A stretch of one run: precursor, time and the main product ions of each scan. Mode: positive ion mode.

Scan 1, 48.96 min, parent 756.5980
124.998(27)
184.071(999)
185.074(174)
186.075(53)
250.249(17)
262.249(192)
280.260(16)
500.477(16)
518.485(36)
680.537(12)

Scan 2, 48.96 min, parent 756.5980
184.022(999)
185.035(109)
186.044(109)
296.272(138)
402.244(191)
430.179(140)
463.999(110)
494.786(99)
529.266(343)
557.691(205)
583.107(110)
598.026(108)
608.717(174)
652.769(153)
696.778(533)
720.773(109)
738.876(319)
739.613(191)

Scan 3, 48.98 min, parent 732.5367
183.996(999)
185.043(260)
185.995(49)
222.016(54)
323.208(53)
325.197(36)
326.180(61)
492.004(25)
494.328(52)
504.331(26)
518.501(30)
534.244(265)
587.357(47)
609.517(28)
610.385(116)
655.172(25)
711.740(26)
713.805(47)

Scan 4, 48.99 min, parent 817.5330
184.059(153)
219.119(107)
471.245(55)
519.246(91)
526.251(55)
599.755(83)
610.523(191)
632.751(61)
634.503(101)
683.312(57)
705.522(114)
744.571(69)
757.705(70)
758.526(59)
761.496(86)
788.880(66)
799.681(437)
817.521(999)

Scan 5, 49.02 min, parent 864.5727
258.245(519)
285.157(262)
425.358(134)
497.229(164)
582.287(311)
607.501(999)
679.991(140)
702.790(166)
726.238(188)
762.708(121)
763.624(145)
786.550(119)
790.547(200)
808.452(230)
828.681(440)
832.705(453)
846.931(745)
847.653(337)

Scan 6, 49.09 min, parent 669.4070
145.948(106)
169.933(79)
239.015(133)
249.236(172)
264.298(80)
303.366(235)
373.250(566)
380.080(69)
507.180(341)
558.149(223)
567.382(105)
571.126(423)
602.208(222)
613.570(999)
626.511(99)
651.744(349)
653.217(225)
662.470(109)

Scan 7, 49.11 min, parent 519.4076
236.087(33)
262.221(217)
263.301(275)
309.311(40)
311.293(70)
373.349(32)
393.228(76)
413.183(32)
425.349(61)
459.199(89)
461.301(34)
463.288(45)
483.321(49)
489.514(103)
501.462(999)
503.089(64)
510.677(45)
513.076(31)

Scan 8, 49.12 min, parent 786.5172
183.961(640)
437.368(18)
504.345(34)
508.240(17)
601.546(999)
602.212(34)
645.683(40)
676.057(11)
688.587(40)
712.621(12)
726.545(13)
727.575(133)
768.629(322)
769.750(16)

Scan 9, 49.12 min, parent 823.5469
98.855(40)
120.964(501)
135.115(47)
184.070(999)
185.074(100)
195.000(116)
222.010(184)
277.731(38)
337.270(84)
339.284(664)
341.295(64)
361.266(94)
365.300(689)
367.310(87)
387.281(121)
459.241(381)
485.256(410)
646.112(45)

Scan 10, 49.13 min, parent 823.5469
184.116(76)
222.120(69)
339.389(64)
365.344(82)
387.266(54)
457.289(65)
459.203(728)
460.075(41)
485.224(999)
486.365(60)
487.372(87)
503.314(57)
539.096(53)
604.269(64)
605.410(44)
651.503(43)
670.025(47)
805.578(208)

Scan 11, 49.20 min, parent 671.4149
230.127(344)
364.371(324)
401.351(538)
409.204(517)
455.200(442)
457.261(369)
482.308(518)
483.367(541)
520.381(465)
525.259(390)
556.392(363)
586.807(373)
611.344(532)
613.315(418)
615.021(561)
628.415(649)
649.012(324)
654.479(999)

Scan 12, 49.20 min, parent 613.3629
443.170(16)
444.174(94)
445.177(113)
499.233(54)
500.236(465)
501.238(999)
556.299(52)
557.300(253)
613.364(15)

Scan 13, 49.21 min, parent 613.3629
178.192(15)
263.213(11)
327.240(95)
442.372(12)
500.350(83)
501.300(21)
551.468(16)
556.358(214)
557.321(999)

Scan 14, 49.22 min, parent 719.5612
159.093(260)
184.058(438)
288.122(92)
437.148(63)
455.453(265)
461.672(62)
464.290(57)
464.939(143)
475.288(86)
482.709(63)
539.492(62)
621.489(106)
632.619(398)
643.802(76)
653.958(67)
660.743(151)
701.824(999)
702.726(240)

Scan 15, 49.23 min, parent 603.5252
93.069(93)
95.084(573)
97.100(273)
107.084(104)
109.100(406)
111.115(150)
113.095(66)
121.100(288)
123.115(162)
135.115(282)
137.131(63)
149.130(171)
151.146(64)
163.146(95)
165.162(68)
247.238(146)
265.249(397)
603.526(999)

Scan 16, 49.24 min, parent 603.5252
135.096(101)
149.021(73)
247.235(148)
248.250(35)
251.251(34)
263.292(43)
265.209(999)
266.288(98)
314.358(49)
315.313(69)
321.327(477)
323.284(35)
339.416(49)
341.348(44)
342.328(82)
343.304(45)
529.664(178)
547.655(48)

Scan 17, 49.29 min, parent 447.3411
99.077(104)
141.055(539)
149.028(112)
261.319(12)
289.030(999)
307.198(175)
333.678(11)
341.368(27)
354.194(17)
388.886(13)
411.383(11)
429.406(61)
430.420(34)

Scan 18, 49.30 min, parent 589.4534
165.075(43)
171.193(40)
177.207(39)
233.287(65)
247.268(46)
251.229(57)
259.269(62)
265.306(84)
301.153(43)
313.257(999)
314.283(60)
321.352(47)
327.350(608)
451.895(47)
513.614(74)
529.307(109)
543.493(94)
571.473(197)

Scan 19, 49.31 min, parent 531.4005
111.139(74)
125.114(27)
167.098(51)
185.227(21)
219.123(15)
231.237(19)
273.181(427)
289.951(14)
291.085(189)
345.143(999)
397.689(14)
457.375(16)
460.539(18)
470.270(15)
471.317(16)
495.126(14)
513.389(499)
514.276(45)

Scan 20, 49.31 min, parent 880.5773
162.973(27)
184.070(999)
197.932(29)
286.986(602)
304.993(41)
312.981(26)
391.408(27)
463.213(43)
491.273(32)
503.698(29)
567.873(31)
625.254(48)

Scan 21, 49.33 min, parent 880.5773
184.043(46)
286.900(999)
524.185(70)
556.783(72)
577.369(43)
617.535(56)
618.212(50)
625.397(215)
636.636(58)
679.547(48)
776.416(60)
793.714(45)
796.578(46)
807.250(41)
820.549(46)
821.782(169)
844.633(43)
862.607(131)

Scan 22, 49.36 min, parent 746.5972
184.054(999)
185.021(83)
203.040(120)
238.939(75)
347.236(96)
365.347(92)
449.179(78)
477.449(190)
478.390(131)
479.435(63)
506.370(104)
560.600(89)
591.523(116)
678.463(68)
686.628(142)
696.638(61)
728.795(334)
729.631(227)

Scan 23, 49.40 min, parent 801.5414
184.019(999)
219.099(371)
478.711(77)
489.254(195)
503.457(118)
537.353(106)
585.618(78)
623.952(74)
678.571(117)
688.211(102)
725.527(128)
730.447(126)
742.818(71)
745.410(122)
765.748(79)
774.781(203)
783.691(420)
784.711(185)

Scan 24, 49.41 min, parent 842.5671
184.132(471)
267.126(143)
282.984(428)
489.526(135)
525.494(156)
561.614(999)
577.823(209)
605.945(139)
658.551(152)
659.533(201)
660.518(186)
721.723(161)
750.634(131)
772.307(226)
783.634(259)
784.423(416)
797.724(147)
825.697(207)

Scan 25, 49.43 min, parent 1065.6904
252.983(68)
324.770(65)
488.998(69)
612.547(73)
665.367(91)
690.631(94)
697.888(120)
781.438(72)
792.006(88)
861.163(70)
865.864(82)
899.050(65)
903.564(999)
933.922(53)
1029.321(67)
1047.625(331)
1048.733(232)
1056.317(52)

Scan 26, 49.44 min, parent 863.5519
266.294(135)
292.250(121)
427.226(227)
518.897(144)
520.499(332)
536.585(155)
538.777(170)
539.717(263)
553.437(129)
581.662(118)
603.528(177)
656.895(273)
676.339(127)
775.702(161)
787.473(130)
803.265(135)
845.646(999)
846.638(135)

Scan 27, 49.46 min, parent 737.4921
184.107(999)
186.106(115)
374.773(111)
439.025(91)
473.044(93)
482.474(703)
508.608(109)
570.613(117)
575.508(108)
581.475(101)
585.451(135)
639.566(324)
640.467(141)
652.388(122)
653.297(137)
680.591(188)
719.533(348)
720.715(293)

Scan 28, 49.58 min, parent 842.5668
184.139(328)
316.180(485)
337.180(607)
348.197(409)
520.524(358)
529.535(336)
580.321(754)
629.962(331)
659.556(999)
668.815(488)
675.746(305)
717.100(374)
744.860(582)
760.342(447)
783.677(408)
786.625(523)
796.856(620)
824.939(932)

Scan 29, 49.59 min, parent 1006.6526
91.038(13)
97.027(22)
127.037(20)
145.048(21)
252.265(117)
256.260(30)
264.265(999)
265.269(42)
282.275(140)
490.491(32)
502.491(62)
504.506(72)
520.501(119)
521.503(11)
682.552(13)

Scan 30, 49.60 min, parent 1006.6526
256.321(25)
264.227(555)
265.225(16)
282.236(24)
490.562(55)
502.498(612)
503.432(13)
520.549(999)
521.529(50)
682.642(187)
683.692(10)
844.633(468)
845.696(19)

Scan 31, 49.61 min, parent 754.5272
184.002(999)
185.066(88)
222.033(34)
369.233(26)
373.328(17)
388.438(22)
468.363(41)
482.347(42)
545.575(26)
561.568(18)
614.628(21)
653.510(18)
693.524(51)
694.709(115)
695.564(43)
696.449(195)
735.863(70)
737.567(54)

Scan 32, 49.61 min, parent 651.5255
91.053(593)
93.069(466)
95.084(751)
97.100(265)
105.068(394)
107.084(271)
109.100(483)
117.068(376)
119.084(475)
121.099(192)
123.115(247)
129.068(192)
131.084(530)
133.099(258)
145.099(330)
159.115(202)
184.071(416)
651.524(999)

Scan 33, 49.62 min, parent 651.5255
143.044(117)
144.993(209)
169.148(116)
171.100(277)
187.126(105)
191.073(90)
195.119(153)
211.126(213)
213.085(151)
223.258(110)
239.236(132)
267.287(187)
293.229(130)
325.371(93)
339.279(115)
341.259(999)
367.314(428)
559.516(89)

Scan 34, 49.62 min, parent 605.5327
93.069(221)
95.084(999)
96.088(368)
97.100(527)
107.084(214)
109.100(620)
110.103(257)
111.115(218)
121.100(567)
122.103(264)
123.115(231)
135.115(541)
136.118(257)
149.130(240)
150.134(166)
265.249(182)
266.252(242)
605.532(794)

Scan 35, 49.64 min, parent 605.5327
135.097(156)
152.191(128)
153.025(86)
161.185(90)
238.203(99)
247.283(326)
249.253(124)
265.176(999)
266.230(806)
267.292(608)
321.382(279)
322.392(265)
323.380(246)
531.631(465)
548.615(112)
549.738(145)
569.682(140)
587.512(320)

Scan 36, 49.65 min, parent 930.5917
239.955(166)
286.984(468)
488.425(198)
501.883(116)
543.566(135)
575.358(218)
600.553(129)
649.253(239)
693.604(307)
708.703(145)
750.538(115)
871.725(135)
899.244(116)
911.930(128)
912.627(381)
913.414(254)
915.356(118)
930.584(999)

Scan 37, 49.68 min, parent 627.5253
91.053(178)
93.069(404)
95.084(641)
97.100(227)
105.069(144)
107.084(319)
109.100(400)
119.084(185)
121.100(486)
123.115(183)
133.099(150)
135.115(411)
149.130(133)
205.192(143)
265.249(192)
339.285(999)
341.301(318)
627.526(590)

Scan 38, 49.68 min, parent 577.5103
93.069(48)
95.084(499)
97.100(211)
107.084(64)
109.100(346)
111.115(102)
121.100(199)
123.115(191)
135.115(183)
137.130(95)
149.130(90)
151.146(40)
165.161(41)
237.218(48)
239.233(91)
247.238(45)
265.249(150)
577.510(999)

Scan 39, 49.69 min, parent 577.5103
135.040(95)
137.042(78)
149.135(84)
151.043(91)
219.213(137)
237.177(321)
239.147(465)
247.227(154)
249.238(56)
265.192(999)
267.236(141)
313.346(60)
321.251(268)
341.281(128)
503.558(139)
559.458(121)
560.532(66)
568.912(87)

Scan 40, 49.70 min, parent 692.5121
184.080(999)
185.086(157)
359.867(115)
373.251(63)
387.363(69)
394.346(51)
413.214(45)
491.514(60)
505.707(51)
534.054(56)
536.329(69)
555.727(56)
565.316(68)
569.449(91)
648.127(89)
648.861(53)
674.836(150)
675.811(255)

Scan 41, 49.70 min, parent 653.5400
91.053(775)
93.069(657)
95.084(999)
97.100(415)
105.068(614)
107.084(401)
109.100(604)
117.068(228)
119.084(665)
121.099(620)
123.115(183)
131.083(321)
133.099(397)
135.115(486)
145.099(161)
147.115(183)
149.130(205)
203.176(145)

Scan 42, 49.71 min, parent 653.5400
145.086(342)
147.066(109)
161.080(109)
185.128(213)
201.136(215)
223.063(187)
229.159(185)
245.120(166)
265.233(362)
297.197(250)
315.162(166)
327.293(144)
335.307(107)
339.294(482)
353.386(245)
365.341(131)
371.243(999)
568.592(108)

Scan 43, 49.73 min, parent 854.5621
184.050(630)
218.953(53)
221.908(522)
413.667(51)
421.401(68)
436.725(46)
461.493(115)
486.247(118)
497.129(43)
499.270(47)
520.263(106)
625.164(66)
655.623(92)
711.402(50)
753.547(999)
795.591(162)
836.728(230)
837.672(311)

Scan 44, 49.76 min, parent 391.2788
81.919(30)
149.063(437)
179.159(30)
221.182(130)
222.882(24)
239.036(42)
243.298(67)
253.786(36)
261.124(270)
265.298(129)
279.343(136)
289.323(160)
312.257(124)
316.216(44)
351.358(131)
355.184(98)
373.315(999)
374.244(41)

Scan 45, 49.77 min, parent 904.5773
241.855(103)
286.927(150)
388.338(108)
547.612(144)
619.216(131)
641.454(127)
662.676(159)
704.693(89)
707.562(122)
803.560(120)
844.512(122)
845.726(133)
846.540(151)
848.693(138)
860.787(129)
866.754(117)
886.685(999)
887.429(122)

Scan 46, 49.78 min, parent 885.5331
95.084(52)
97.100(27)
109.100(41)
111.116(13)
120.965(14)
121.100(39)
123.115(16)
135.115(38)
149.130(19)
184.071(57)
203.049(62)
247.238(15)
265.005(68)
265.249(37)
283.015(999)
339.286(12)
441.231(29)
603.526(107)

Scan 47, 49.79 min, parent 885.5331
265.099(19)
282.970(999)
283.707(11)
441.279(11)
603.589(440)
604.527(10)
621.498(21)
625.563(651)
643.569(84)
867.804(14)

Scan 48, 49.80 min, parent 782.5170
102.054(121)
124.998(23)
184.071(999)
185.074(141)
186.075(59)
207.994(11)
219.170(12)
491.453(14)
509.463(45)
583.499(56)
599.489(14)

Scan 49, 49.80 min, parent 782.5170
184.023(999)
186.080(134)
346.282(138)
478.502(85)
509.584(203)
544.487(188)
547.767(112)
564.625(80)
583.623(503)
630.347(72)
668.344(82)
681.495(241)
700.320(276)
722.659(146)
723.551(625)
738.891(129)
764.594(282)
777.448(131)

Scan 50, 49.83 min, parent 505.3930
261.231(79)
265.263(67)
281.019(154)
309.249(73)
321.016(85)
342.152(71)
379.274(152)
407.277(79)
417.031(106)
428.527(81)
445.337(100)
455.511(73)
461.419(245)
473.514(252)
487.376(999)
488.309(184)
496.780(134)
498.165(86)

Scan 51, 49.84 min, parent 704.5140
184.075(999)
185.010(200)
412.401(25)
439.401(22)
449.240(56)
452.733(28)
482.510(79)
496.158(50)
502.547(22)
577.113(51)
600.620(54)
646.309(24)
662.312(43)
678.535(33)
686.765(55)
687.556(57)
688.567(85)
694.743(22)

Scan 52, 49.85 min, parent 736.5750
184.048(120)
364.218(28)
378.404(25)
464.469(96)
476.561(25)
482.461(999)
483.445(245)
555.351(22)
556.617(31)
558.512(17)
595.303(36)
661.856(23)
678.640(15)
693.689(17)
705.613(25)
717.521(15)
719.975(131)
720.911(26)

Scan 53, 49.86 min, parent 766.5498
183.981(569)
341.413(90)
364.235(87)
375.234(327)
392.301(63)
403.387(165)
463.421(75)
577.619(81)
625.557(999)
636.817(51)
668.567(54)
706.804(54)
707.666(174)
708.494(79)
734.581(77)
748.639(516)
749.562(784)
757.708(80)

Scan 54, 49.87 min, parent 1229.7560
338.942(214)
479.276(172)
540.652(238)
580.208(284)
583.117(252)
679.095(190)
835.854(202)
889.498(450)
932.991(255)
1007.251(164)
1036.391(182)
1045.240(192)
1050.639(198)
1067.579(980)
1170.309(257)
1191.911(241)
1210.851(619)
1211.706(999)

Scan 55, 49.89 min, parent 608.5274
277.121(207)
288.086(414)
306.341(259)
327.203(511)
333.312(318)
351.220(308)
385.242(245)
412.958(494)
442.288(220)
463.446(470)
482.494(255)
509.321(272)
528.338(281)
552.413(999)
554.083(434)
590.591(516)
591.374(494)
594.258(525)

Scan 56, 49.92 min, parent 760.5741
184.009(999)
281.026(14)
341.305(12)
482.394(14)
496.455(17)
504.392(21)
505.191(15)
506.447(25)
522.448(39)
547.466(15)
575.548(557)
619.592(113)
699.689(24)
700.637(12)
701.535(15)
702.443(23)
742.591(72)
743.562(19)

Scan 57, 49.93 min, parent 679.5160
184.118(83)
234.242(78)
262.262(94)
311.383(273)
412.280(83)
453.371(85)
464.881(72)
494.430(86)
500.535(165)
505.740(86)
567.666(122)
620.414(126)
623.424(999)
625.970(75)
646.748(85)
651.699(99)
661.557(359)
662.604(72)

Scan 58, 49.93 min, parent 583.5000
91.053(185)
93.069(268)
95.084(456)
97.064(233)
97.100(157)
105.069(174)
107.084(214)
109.100(236)
119.084(177)
121.099(322)
131.084(148)
133.099(130)
135.115(242)
145.099(102)
203.177(102)
279.264(999)
285.216(140)
583.500(434)

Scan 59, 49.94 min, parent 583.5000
201.154(97)
203.131(67)
219.177(67)
261.301(66)
267.184(99)
269.254(256)
271.230(91)
277.272(91)
279.181(999)
285.219(257)
441.445(63)
491.501(512)
509.385(327)
525.390(93)
534.136(74)
547.650(148)
565.490(519)
566.548(84)

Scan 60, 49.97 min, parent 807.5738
183.981(999)
185.046(321)
185.916(138)
222.007(227)
370.168(211)
577.545(229)
588.436(511)
589.525(151)
624.736(134)
665.603(128)
666.505(120)
705.897(420)
706.658(395)
748.700(392)
765.661(178)
775.676(142)
787.051(291)
789.608(434)

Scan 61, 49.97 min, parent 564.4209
97.100(34)
102.983(249)
111.115(27)
120.994(999)
133.084(23)
193.014(149)
219.171(17)

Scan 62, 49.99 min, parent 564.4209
340.323(15)
546.715(107)
547.435(999)

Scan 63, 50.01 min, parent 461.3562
99.131(177)
141.152(470)
149.017(28)
155.071(481)
227.156(27)
277.244(22)
289.088(870)
289.966(43)
303.101(999)
307.248(126)
321.214(156)
389.233(19)
418.263(29)
443.514(83)
444.249(43)
445.463(19)
446.334(33)
452.287(35)

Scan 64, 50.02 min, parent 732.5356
183.971(999)
184.987(230)
185.978(89)
300.745(15)
451.078(13)
475.337(16)
492.316(18)
519.442(21)
545.391(16)
617.276(20)
625.240(20)
657.449(15)
669.952(24)
689.503(23)
708.288(17)
714.611(23)
715.601(28)
716.608(15)

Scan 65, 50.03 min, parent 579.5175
95.084(795)
96.088(270)
97.100(331)
109.100(569)
110.103(197)
111.115(145)
121.099(219)
123.115(271)
124.119(108)
135.115(210)
136.118(97)
137.130(107)
149.130(109)
239.233(138)
240.236(120)
265.249(148)
266.252(199)
579.517(999)

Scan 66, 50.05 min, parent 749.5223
184.052(316)
390.473(170)
500.384(139)
516.417(155)
562.604(114)
574.077(133)
577.571(999)
596.175(206)
606.764(191)
607.544(113)
609.429(216)
647.379(139)
652.599(143)
693.403(295)
713.673(198)
730.126(295)
731.585(234)
732.732(278)

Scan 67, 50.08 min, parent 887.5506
95.084(29)
111.094(24)
184.071(311)
265.004(44)
269.222(53)
283.015(999)
284.018(293)
285.020(159)
287.234(60)
291.758(22)
341.300(112)
343.257(53)
548.823(20)
577.480(36)
603.523(49)
604.528(62)
605.530(221)
627.519(72)

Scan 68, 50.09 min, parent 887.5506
269.169(36)
282.951(231)
283.908(76)
284.992(48)
341.311(47)
343.295(45)
361.296(14)
583.361(23)
603.434(32)
604.685(31)
605.605(63)
609.642(16)
625.636(37)
626.554(44)
627.564(999)
643.620(12)
645.644(21)
869.656(101)

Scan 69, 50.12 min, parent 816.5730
183.935(634)
184.971(158)
231.881(330)
258.004(476)
280.846(191)
485.366(250)
495.023(168)
554.208(234)
559.868(893)
633.318(177)
694.666(157)
715.631(335)
741.365(213)
759.475(302)
760.622(479)
771.855(262)
795.287(158)
798.602(999)

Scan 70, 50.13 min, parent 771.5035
95.084(19)
109.100(17)
176.990(30)
184.071(138)
185.074(19)
195.000(999)
239.233(12)
265.249(16)
515.267(12)
577.510(185)
599.492(44)
617.502(10)
771.502(19)

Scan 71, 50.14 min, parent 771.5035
184.006(210)
194.972(999)
287.156(93)
442.345(67)
515.284(189)
552.411(111)
553.526(210)
577.626(815)
599.579(787)
601.373(59)
617.671(130)
631.930(72)
659.565(70)
668.204(72)
726.685(76)
735.333(69)
746.451(118)
753.947(59)

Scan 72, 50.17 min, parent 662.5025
184.063(999)
184.954(117)
196.195(30)
259.181(50)
478.518(31)
479.418(24)
514.303(49)
551.354(22)
559.780(39)
564.471(26)
589.627(63)
605.536(56)
617.577(42)
630.959(35)
631.987(32)
637.864(33)
644.535(47)
645.431(78)

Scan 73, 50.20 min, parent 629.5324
91.053(453)
93.069(314)
95.084(961)
96.088(265)
97.100(267)
105.068(300)
107.084(198)
109.100(532)
119.084(411)
121.099(259)
123.115(232)
133.099(316)
135.115(190)
204.180(203)
341.300(494)
342.303(999)
343.306(542)
629.533(776)

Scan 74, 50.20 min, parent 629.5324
203.087(27)
204.029(28)
265.269(13)
269.251(48)
270.270(39)
271.212(43)
339.331(17)
340.365(19)
341.271(494)
342.287(999)
343.279(682)
344.236(40)
345.285(20)
347.318(37)
396.312(16)
397.342(27)
555.668(18)
611.765(12)

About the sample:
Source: Homo sapiens
Acquired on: LTQ Orbitrap Velos
Study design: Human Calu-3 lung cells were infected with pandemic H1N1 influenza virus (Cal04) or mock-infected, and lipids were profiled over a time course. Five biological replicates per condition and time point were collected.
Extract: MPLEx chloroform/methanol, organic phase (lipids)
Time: 36 h
Method: lipidomics LC-MS/MS, positive mode, C18 column, LTQ Orbitrap Velos
Strain: Calu-3
Treatment: pandemic H1N1 influenza virus (Cal04)
Material: cultured lung cells, lipid extract
Dataset: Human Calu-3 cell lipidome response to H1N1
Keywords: omics, lipidomics, H7N9
